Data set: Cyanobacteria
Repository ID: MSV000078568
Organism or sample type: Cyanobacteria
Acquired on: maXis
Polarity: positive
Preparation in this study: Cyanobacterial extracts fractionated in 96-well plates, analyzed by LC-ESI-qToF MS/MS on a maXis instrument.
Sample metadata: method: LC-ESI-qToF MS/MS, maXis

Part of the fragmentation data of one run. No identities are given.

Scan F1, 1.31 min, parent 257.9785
178.946 100
134.957 17
180.942 11
212.957 10
179.963 9
132.942 9
162.975 9
179.071 9
196.958 9
219.095 8
148.933 6
180.900 6
150.953 6
199.136 5
176.957 5
180.141 5
136.999 5
252.968 5
135.080 5
117.087 5
123.078 5
256.269 5
257.981 5
135.955 5
183.065 5
189.162 5
207.169 5
237.109 5
118.932 4
100.932 4
101.950 4
182.026 4
196.098 4
203.990 4
151.921 4
238.091 4

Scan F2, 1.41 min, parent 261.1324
261.131 100
219.104 16
180.941 15
178.945 13
181.087 11
136.946 9
170.938 9
214.918 9
180.975 9
198.956 8
168.972 8
195.997 8
145.096 8
181.050 8
196.956 8
142.122 7
177.954 7
181.940 7
213.956 7
218.851 7
218.957 7
107.971 7
147.076 7
220.101 7
237.103 7
258.954 7
137.002 7
183.044 7
243.014 7
168.114 7
142.937 7
162.924 7
162.944 7
221.148 7
259.113 7
233.048 6

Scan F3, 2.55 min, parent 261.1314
261.130 100
219.097 49
220.103 8
241.128 7
219.133 7
156.072 7
178.945 7
179.953 6
179.103 6
120.922 6
259.203 6
181.090 6
162.971 5
179.057 5
197.978 5
209.110 5
225.122 5
176.048 5
198.876 5
233.905 5
245.113 5
259.120 5
164.937 5
185.113 5
185.067 5
125.936 5
234.124 5
152.950 5
59.001 5
182.943 5
214.947 5
128.069 4
184.032 4
241.038 4
256.984 4
156.819 4

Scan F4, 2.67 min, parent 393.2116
393.206 100
197.119 16
342.188 12
179.068 11
233.814 11
133.103 10
198.129 10
180.114 10
127.114 9
198.199 9
168.037 9
195.100 9
179.111 8
336.155 8
162.066 8
283.088 8
283.135 8
149.018 8
182.039 8
221.073 8
293.946 8
193.088 7
338.088 7
357.103 7
352.197 7
139.036 7
291.189 7
306.892 7
248.982 7
349.114 7
205.080 7
226.067 7
391.212 7
200.968 6
374.212 6
377.231 6

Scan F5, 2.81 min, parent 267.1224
267.119 100
265.141 20
209.079 12
183.115 11
205.121 11
134.984 11
198.071 11
210.081 10
227.088 10
258.099 10
162.069 10
159.114 9
199.110 9
207.043 9
213.068 9
180.999 9
203.139 9
233.077 9
109.111 9
224.072 9
233.114 9
97.067 8
161.112 8
179.102 8
244.097 8
249.113 8
182.095 8
187.087 8
190.080 8
207.100 8
171.107 8
196.111 8
205.043 8
171.071 8
141.073 8
205.080 8

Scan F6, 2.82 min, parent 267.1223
267.120 100
265.140 17
209.077 9
217.121 8
233.115 7
135.078 7
239.952 6
199.012 6
107.083 6
160.010 6
247.132 6
224.079 5
265.099 5
169.042 5
220.095 5
235.163 5
225.115 5
251.040 5
167.070 5
170.949 5
149.057 5
151.079 5
249.057 5
153.063 5
164.000 5
186.076 5
222.033 5
248.138 5
111.043 5
141.014 5
183.064 5
219.051 5
233.156 5
235.101 5
131.082 4
237.029 4

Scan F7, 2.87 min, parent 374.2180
374.214 100
290.155 19
358.222 12
358.191 11
324.176 11
372.188 10
207.037 9
218.100 9
360.190 9
359.189 9
157.098 9
274.114 8
293.132 8
372.142 8
291.163 8
356.199 8
294.143 8
272.129 8
145.098 7
355.179 7
295.111 7
342.189 7
168.137 7
313.181 7
119.092 7
277.099 7
174.059 7
137.937 7
371.183 7
337.246 7
261.061 6
105.071 6
172.082 6
137.057 6
197.093 6
297.203 6

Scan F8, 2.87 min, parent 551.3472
551.344 100
225.123 25
128.067 25
531.268 18
180.107 16
267.125 15
207.103 14
194.096 13
549.277 13
131.062 13
208.095 12
169.039 12
311.153 12
129.060 12
256.126 12
341.073 12
269.100 11
363.657 11
109.101 11
531.236 11
96.044 11
360.027 11
397.156 11
538.499 11
160.073 10
313.097 10
353.130 10
549.142 10
140.070 10
151.071 10
188.984 10
268.063 10
287.080 10
127.013 10
209.104 10
343.090 10

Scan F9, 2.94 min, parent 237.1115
237.109 100
159.114 46
177.126 25
123.045 24
181.085 24
159.074 19
123.113 17
144.094 17
185.067 17
201.130 17
97.064 16
166.061 16
235.126 16
154.044 15
151.004 15
163.075 15
128.058 14
161.092 14
192.083 14
205.083 14
86.984 14
212.091 14
93.070 14
147.078 14
147.047 13
93.887 13
145.067 13
111.079 13
137.092 13
152.058 13
155.107 13
125.972 12
182.089 12
129.087 12
145.096 12
209.047 12

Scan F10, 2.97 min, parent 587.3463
587.341 100
460.242 40
461.245 14
370.173 12
227.174 10
428.217 9
142.086 7
388.257 6
442.227 6
114.090 5
585.279 5
305.133 5
333.179 5
429.221 4
489.246 4
488.236 4
302.165 4
360.190 4
513.294 4
294.161 3
380.168 3
94.040 3
424.704 3
251.065 3
349.162 3
158.110 3
253.100 3
96.089 3
285.171 3
98.978 3
141.071 3
143.084 3
271.129 3
279.157 3
327.123 3
194.066 3

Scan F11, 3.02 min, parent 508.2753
508.272 100
362.214 54
363.215 23
267.122 18
506.280 18
446.241 16
505.155 12
263.131 12
344.200 12
390.204 11
505.273 10
292.170 10
360.188 10
364.220 10
298.126 9
159.114 9
161.090 9
240.084 9
196.086 9
361.221 9
479.907 9
433.185 9
210.075 8
290.145 8
218.165 8
268.119 8
488.239 8
184.115 8
346.142 8
194.085 8
201.085 8
203.144 8
206.081 8
241.075 8
321.132 8
428.049 8

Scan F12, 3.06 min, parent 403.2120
403.207 100
374.212 68
289.137 27
388.196 22
342.183 18
324.178 15
100.110 14
375.207 13
175.116 12
109.101 11
371.191 11
343.191 11
227.139 11
290.152 11
352.160 11
347.143 10
400.764 10
356.164 10
183.085 10
376.221 10
198.094 10
401.187 10
145.100 9
195.198 9
368.223 9
200.081 9
327.198 9
164.038 9
173.139 9
137.085 9
383.221 9
224.109 8
251.734 8
361.312 8
374.250 8
397.220 8
